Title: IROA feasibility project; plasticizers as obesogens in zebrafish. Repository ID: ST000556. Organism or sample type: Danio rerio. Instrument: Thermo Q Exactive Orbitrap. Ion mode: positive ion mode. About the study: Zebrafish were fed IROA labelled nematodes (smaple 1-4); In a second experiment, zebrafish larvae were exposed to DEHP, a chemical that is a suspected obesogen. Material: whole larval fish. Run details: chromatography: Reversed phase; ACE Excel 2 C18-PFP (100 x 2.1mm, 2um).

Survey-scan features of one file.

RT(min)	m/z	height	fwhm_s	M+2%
8.12	155.070	3.9e4	3	-
8.12	99.506	3.9e4	2	-
8.12	297.129	1.2e5	3	-
8.12	147.100	7.5e4	1	-
8.12	195.993	7.4e4	32	-
8.12	109.101	7.0e4	6	-
8.12	170.561	4.9e4	2	-
8.12	174.110	2.4e5	2	-
8.12	76.030	2.0e5	1	-
8.12	111.541	1.9e5	3	-
8.12	229.129	9.3e4	2	-
8.12	75.030	9.0e4	2	-
8.12	183.575	7.2e4	2	-
8.12	144.081	6.8e4	2	-
8.12	99.557	4.5e4	3	-
8.12	108.518	4.5e4	3	-
8.12	285.131	4.3e4	2	-
8.12	152.103	4.0e4	2	-
8.13	152.108	1.9e5	2	-
8.13	171.089	1.7e5	2	-
8.13	230.138	1.7e5	2	-
8.13	176.126	1.4e5	2	-
8.13	281.135	1.3e5	2	-
8.13	226.127	1.2e5	2	-
8.13	108.536	1.1e5	2	-
8.13	127.112	8.5e4	5	-
8.13	182.108	7.9e4	2	-
8.13	90.507	7.3e4	10	-
8.13	163.062	7.2e4	2	-
8.13	113.036	7.1e4	3	-
8.13	312.085	6.8e4	2	-
8.13	83.517	6.3e4	6	-
8.13	341.157	5.6e4	6	-
8.13	199.136	4.1e4	2	-
8.13	145.085	3.9e4	2	-
8.13	239.089	3.8e4	4	-
8.13	159.053	3.8e4	2	-
8.13	172.067	3.7e4	2	-
8.13	178.106	3.6e4	2	-
8.13	100.029	1.9e5	142	-
8.13	174.570	1.2e5	2	-
8.13	269.171	4.9e4	3	-
8.13	125.096	4.7e4	3	-
8.13	180.122	4.0e4	2	-
8.13	100.533	3.7e4	3	-
8.14	119.013	7.0e4	50	-
8.14	100.529	6.0e4	4	-
8.14	99.526	3.6e4	2	-
8.14	99.504	4.1e4	4	-
8.14	316.211	4.0e4	2	-
8.14	190.122	3.9e4	2	-
8.15	234.133	4.8e4	4	-
8.15	199.095	4.2e4	5	-
8.16	89.507	2.0e5	4	-
8.16	330.204	9.1e4	2	-
8.16	90.550	8.3e4	3	-
8.16	102.062	5.6e4	3	-
8.16	102.008	5.1e4	2	-
8.16	144.020	4.1e4	5	-
8.16	82.019	3.9e4	5	-
8.16	191.068	3.9e4	4	-
8.17	299.089	7.0e4	2	-
8.17	81.014	4.3e4	7	-
8.17	283.115	1.7e5	5	-
8.18	91.524	1.2e5	6	-
8.18	244.128	5.5e4	2	-
8.18	77.998	5.2e4	3	-
8.18	256.128	2.8e5	3	-
8.18	248.111	1.2e5	3	-
8.18	309.130	8.5e4	3	-
8.18	274.140	7.7e4	2	-
8.18	266.121	4.1e4	2	-
8.19	83.536	1.0e5	2	-
8.19	83.517	6.0e4	2	-
8.20	169.086	1.8e5	5	-
8.20	245.137	5.0e4	2	-
8.20	283.094	4.4e4	2	-
8.20	195.099	3.8e4	11	-
8.20	267.120	2.4e5	2	-
8.20	102.061	6.7e4	20	-
8.20	262.165	4.9e4	2	-
8.21	89.507	2.1e5	3	-
8.21	73.532	6.7e4	8	-
8.21	234.133	4.6e4	2	-
8.22	564.360	4.9e4	2	-
8.22	223.093	4.9e4	2	-
8.22	278.159	4.8e4	2	-
8.23	211.094	2.6e5	2	-
8.23	329.156	1.3e5	2	-
8.23	201.112	4.7e4	2	-
8.23	341.157	5.5e4	2	-
8.24	182.160	6.0e4	2	-
8.24	269.135	2.1e5	2	-
8.24	103.031	9.1e4	36	-
8.24	83.517	6.2e4	3	-
8.24	170.118	1.7e5	2	-
8.24	188.128	1.4e5	2	-
8.24	210.110	5.6e4	2	-
8.25	102.062	5.8e4	3	-
8.25	129.091	5.0e4	7	-
8.26	120.055	4.0e4	2	-
8.26	178.117	1.4e5	2	-
8.26	242.149	1.4e5	2	-
8.26	299.089	7.7e4	2	-
8.26	172.096	6.8e4	2	-
8.26	234.132	6.3e4	2	-
8.26	253.104	5.2e4	3	-
8.27	313.162	1.1e5	2	-
8.27	83.536	9.4e4	4	-
8.27	83.037	6.3e4	2	-
8.28	82.022	2.1e5	13	-
8.28	89.507	2.0e5	3	-
8.28	168.065	1.1e5	3	-
8.28	295.114	1.1e5	2	-
8.28	70.514	6.0e4	8	-
8.28	311.089	3.8e4	2	-
8.28	265.105	1.3e5	2	-
8.29	297.130	5.1e4	2	-
8.29	227.127	4.8e4	3	-
8.30	89.507	2.0e5	2	-
8.30	202.144	1.2e5	2	-
8.30	73.532	5.8e4	2	-
8.30	114.497	4.1e4	28	-
8.30	271.151	3.9e4	3	-
8.30	353.156	3.7e4	2	-
8.31	83.037	7.2e4	4	-
8.32	281.100	5.8e4	2	-
8.32	83.517	7.1e4	7	-
8.33	231.153	8.7e4	2	-
8.33	230.150	6.5e4	2	-
8.33	73.532	6.3e4	2	-
8.34	90.506	6.6e4	9	-
8.34	231.122	5.1e4	2	-
8.35	102.006	7.5e4	12	-
8.35	287.088	9.0e4	3	-
8.35	184.106	3.7e4	2	-
8.35	244.129	1.9e5	2	-
8.35	192.102	1.4e5	2	-
8.35	236.110	8.8e4	2	-
8.35	213.111	5.1e4	8	-
8.36	82.022	2.0e5	3	-
8.36	137.132	1.6e5	4	-
8.36	313.162	1.1e5	2	-
8.36	283.151	9.6e4	2	-
8.36	89.507	2.1e5	4	-
8.36	269.135	1.0e5	4	-
8.36	83.536	8.4e4	3	-
8.37	309.130	9.5e4	2	-
8.37	152.947	5.8e4	22	-
8.37	130.509	5.0e4	49	-
8.38	172.133	5.7e4	13	-
8.39	209.115	1.6e5	4	-
8.39	151.112	5.9e4	4	-
8.39	311.146	4.5e4	6	-
8.39	260.149	3.9e4	2	-
8.39	283.115	1.2e5	2	-
8.39	73.532	7.1e4	6	-
8.39	242.149	3.6e4	2	-
8.39	91.524	1.3e5	17	-
8.39	265.104	1.1e5	5	-
8.39	278.159	7.0e4	2	-
8.39	299.089	5.7e4	2	-
8.39	318.192	4.1e4	2	-
8.39	143.070	3.8e4	3	-
8.40	290.159	1.4e5	3	-
8.40	311.089	1.3e5	3	-
8.40	169.122	6.6e4	5	-
8.40	197.070	4.6e4	3	-
8.40	335.222	4.2e4	2	-
8.41	235.093	9.8e4	8	-
8.41	162.008	4.8e4	50	-
8.41	273.133	6.3e4	3	-
8.42	187.097	5.5e4	3	-
8.42	208.116	3.6e4	2	-
8.42	251.185	1.5e5	4	-
8.42	216.133	8.7e4	2	-
8.42	209.078	3.8e4	3	-
8.43	273.167	1.9e5	4	-
8.43	228.133	1.3e5	3	-
8.43	168.109	1.2e5	2	-
8.43	220.116	8.5e4	2	-
8.43	180.080	5.2e4	3	-
8.43	191.089	4.1e4	2	-
8.43	287.088	1.2e5	3	9
8.43	83.517	6.7e4	2	-
8.43	181.122	5.3e4	2	-
8.44	232.122	8.2e4	3	-
8.44	99.044	4.1e4	2	-
8.44	236.130	1.1e5	2	-
8.44	199.107	4.6e4	3	-
8.45	89.507	2.0e5	15	-
8.45	297.130	5.4e4	3	-
8.45	90.549	1.0e5	9	-
8.45	102.061	8.0e4	9	-
8.45	353.156	5.6e4	3	-
8.45	72.009	3.7e4	108	-
8.46	153.578	9.8e4	2	-
8.46	133.566	5.6e4	2	-
8.46	171.088	4.9e4	2	-
8.46	112.552	4.2e4	2	-
